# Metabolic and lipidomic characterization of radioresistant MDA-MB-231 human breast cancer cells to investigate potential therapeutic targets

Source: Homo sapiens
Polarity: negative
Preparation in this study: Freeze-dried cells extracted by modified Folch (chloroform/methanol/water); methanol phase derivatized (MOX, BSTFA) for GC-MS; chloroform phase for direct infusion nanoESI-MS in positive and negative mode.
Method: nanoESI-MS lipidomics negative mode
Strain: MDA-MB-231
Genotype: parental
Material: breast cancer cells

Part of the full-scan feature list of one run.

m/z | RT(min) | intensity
536.5 | 1.63 | 8.0e3
586.7 | 1.63 | 8.0e3
608.9 | 1.63 | 7.6e3
566.0 | 1.63 | 7.4e3
535.1 | 1.64 | 1.2e4
586.9 | 1.64 | 9.0e3
835.5 | 1.65 | 6.5e3
785.6 | 1.65 | 8.9e3
786.0 | 1.65 | 1.3e4
887.6 | 1.65 | 8.1e3
760.3 | 1.65 | 7.7e3
808.1 | 1.65 | 6.6e3
585.1 | 1.65 | 1.5e4
786.5 | 1.65 | 1.3e4
786.3 | 1.65 | 1.1e4
885.6 | 1.65 | 1.1e4
788.4 | 1.65 | 1.1e4
565.4 | 1.65 | 9.9e3
760.4 | 1.65 | 9.1e3
585.7 | 1.65 | 7.6e3
582.9 | 1.65 | 7.2e3
610.2 | 1.65 | 6.7e3
562.2 | 1.66 | 1.3e4
584.3 | 1.66 | 9.9e3
535.1 | 1.66 | 1.1e4
561.6 | 1.67 | 8.4e3
609.1 | 1.67 | 6.6e3
561.3 | 1.67 | 9.4e3
863.6 | 1.67 | 6.7e3
887.6 | 1.67 | 7.6e3
563.0 | 1.68 | 2.0e4
585.8 | 1.68 | 7.1e3
535.0 | 1.68 | 1.4e4
594.1 | 1.68 | 8.8e3
536.5 | 1.69 | 8.1e3
747.6 | 1.69 | 7.7e3
560.9 | 1.69 | 9.4e3
760.6 | 1.69 | 7.5e3
559.2 | 1.70 | 7.2e3
564.7 | 1.70 | 9.5e3
565.0 | 1.70 | 1.3e4
562.2 | 1.70 | 1.1e4
536.0 | 1.71 | 6.6e3
566.2 | 1.71 | 7.9e3
584.9 | 1.71 | 1.6e4
887.6 | 1.71 | 8.2e3
863.6 | 1.71 | 6.6e3
536.2 | 1.72 | 9.0e3
587.0 | 1.72 | 9.4e3
585.3 | 1.72 | 1.3e4
760.2 | 1.72 | 7.7e3
509.1 | 1.72 | 6.9e3
535.4 | 1.73 | 9.6e3
586.5 | 1.74 | 7.8e3
608.9 | 1.74 | 7.1e3
585.8 | 1.74 | 7.8e3
885.6 | 1.74 | 1.1e4
786.0 | 1.75 | 1.0e4
788.5 | 1.75 | 9.7e3
582.6 | 1.76 | 6.7e3
558.7 | 1.76 | 7.2e3
535.1 | 1.76 | 1.3e4
564.1 | 1.77 | 1.2e4
760.4 | 1.77 | 8.3e3
537.2 | 1.77 | 1.4e4
561.1 | 1.77 | 8.7e3
747.6 | 1.77 | 7.9e3
759.9 | 1.78 | 6.7e3
585.6 | 1.78 | 7.8e3
594.2 | 1.78 | 1.0e4
585.0 | 1.78 | 1.4e4
760.5 | 1.79 | 7.6e3
885.6 | 1.79 | 1.1e4
562.4 | 1.79 | 9.3e3
593.8 | 1.79 | 6.9e3
536.4 | 1.80 | 8.0e3
785.7 | 1.80 | 6.7e3
565.2 | 1.80 | 1.2e4
885.8 | 1.80 | 7.2e3
535.7 | 1.80 | 7.0e3
587.0 | 1.81 | 9.6e3
887.6 | 1.81 | 7.2e3
564.8 | 1.82 | 1.1e4
508.9 | 1.82 | 6.6e3
786.0 | 1.82 | 1.0e4
887.6 | 1.82 | 6.7e3
562.7 | 1.82 | 1.6e4
885.6 | 1.82 | 9.5e3
785.7 | 1.82 | 8.0e3
584.0 | 1.82 | 7.9e3
563.4 | 1.82 | 1.8e4
594.1 | 1.82 | 9.6e3
586.6 | 1.82 | 8.3e3
760.1 | 1.82 | 7.8e3
759.9 | 1.82 | 6.7e3
593.9 | 1.83 | 8.3e3
760.6 | 1.83 | 6.7e3
535.1 | 1.83 | 1.3e4
565.2 | 1.83 | 1.2e4
585.0 | 1.83 | 1.4e4
